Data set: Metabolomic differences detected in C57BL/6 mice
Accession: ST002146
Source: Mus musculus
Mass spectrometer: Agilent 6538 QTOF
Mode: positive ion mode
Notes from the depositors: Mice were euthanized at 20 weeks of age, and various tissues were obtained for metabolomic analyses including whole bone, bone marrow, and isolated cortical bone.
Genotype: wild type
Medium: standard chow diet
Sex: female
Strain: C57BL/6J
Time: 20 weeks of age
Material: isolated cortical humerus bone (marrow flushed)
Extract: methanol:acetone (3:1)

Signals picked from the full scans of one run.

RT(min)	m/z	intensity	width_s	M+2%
5.93	892.667	1.9e3	8	-
5.93	161.101	1.7e3	19	-
5.93	920.545	1.6e3	10	-
5.95	914.531	1.0e4	8	51
5.95	876.671	6.1e3	7	-
5.95	737.529	5.3e3	7	-
5.95	878.684	4.8e3	8	-
5.95	941.547	3.8e3	5	-
5.95	930.498	3.3e3	7	-
5.95	929.491	3.1e3	8	-
5.95	928.484	2.7e3	7	-
5.95	574.232	2.7e3	8	-
5.95	975.516	2.6e3	7	-
5.95	944.459	2.3e3	10	-
5.95	936.522	2.2e3	8	-
5.95	1284.742	1.7e3	5	-
5.95	999.504	1.6e3	8	-
5.97	874.564	9.9e3	10	-
5.97	870.538	8.1e3	15	-
5.97	864.634	7.0e3	8	-
5.97	507.355	4.9e3	16	-
5.97	913.520	4.6e3	8	-
5.97	445.762	4.2e3	7	-
5.97	849.043	4.1e3	5	51
5.97	902.526	3.7e3	30	-
5.97	383.161	3.5e3	8	-
5.97	1256.710	2.5e3	7	-
5.97	946.467	2.2e3	7	-
5.97	950.505	2.2e3	23	-
5.97	905.496	2.1e3	22	-
5.97	386.162	2.0e3	8	-
6.00	886.500	1.1e4	8	-
6.00	385.165	7.8e3	8	-
6.00	888.503	6.5e3	5	-
6.00	866.650	6.1e3	7	-
6.00	890.531	5.3e3	10	78
6.00	868.516	4.8e3	7	-
6.00	872.699	4.5e3	8	-
6.00	1233.331	4.3e3	5	-
6.00	433.758	3.7e3	7	-
6.00	870.681	3.5e3	7	-
6.00	1246.336	3.4e3	5	-
6.00	1240.319	2.9e3	7	-
6.00	845.071	2.6e3	5	-
6.00	141.933	2.2e3	56	-
6.02	431.746	8.6e3	5	-
6.02	829.042	7.0e3	7	-
6.02	430.742	4.1e3	8	-
6.02	898.455	4.0e3	12	-
6.02	1220.327	3.9e3	5	-
6.02	896.531	3.6e3	7	-
6.02	868.666	3.5e3	8	-
6.02	908.494	3.1e3	7	-
6.02	1235.850	2.6e3	5	-
6.02	1231.323	2.5e3	7	-
6.02	1239.319	2.3e3	7	-
6.02	1252.822	2.1e3	7	-
6.02	894.537	1.9e3	10	-
6.04	852.670	9.2e3	8	-
6.04	854.682	6.6e3	7	-
6.04	361.163	6.5e3	8	-
6.04	1209.327	3.6e3	7	-
6.04	863.501	3.2e3	8	-
6.04	1222.835	3.0e3	5	-
6.04	363.155	2.2e3	7	-
6.06	524.265	6.6e3	7	-
6.06	513.799	6.3e3	5	-
6.06	864.501	4.4e3	12	-
6.06	1564.112	4.3e3	8	-
6.06	1010.564	3.8e3	7	-
6.06	884.511	3.5e3	15	-
6.06	1210.839	3.4e3	5	-
6.06	865.517	3.4e3	15	-
6.06	934.517	2.9e3	5	-
6.06	1227.311	2.3e3	7	-
6.06	1216.322	2.0e3	5	-
6.09	785.071	5.7e3	10	-
6.09	1566.123	5.1e3	5	-
6.09	867.532	4.9e3	12	-
6.09	802.049	4.5e3	7	-
6.09	421.760	4.3e3	7	-
6.09	335.165	4.3e3	12	-
6.09	882.500	3.8e3	8	-
6.09	1198.840	3.6e3	5	-
6.09	502.323	3.1e3	11	-
6.09	1196.829	3.0e3	5	-
6.09	1205.333	2.8e3	5	-
6.09	797.073	2.6e3	5	-
6.09	1025.537	2.5e3	5	-
6.11	504.336	1.0e4	10	-
6.11	407.744	9.1e3	8	-
6.11	337.161	8.7e3	8	-
6.11	1175.343	7.0e3	5	-
6.11	1173.328	4.7e3	7	-
6.11	794.051	4.4e3	5	-
6.11	1191.316	4.0e3	5	-
6.11	406.740	3.9e3	8	-
6.11	716.553	3.4e3	12	-
6.11	1181.329	3.3e3	5	-
6.11	900.490	3.1e3	12	-
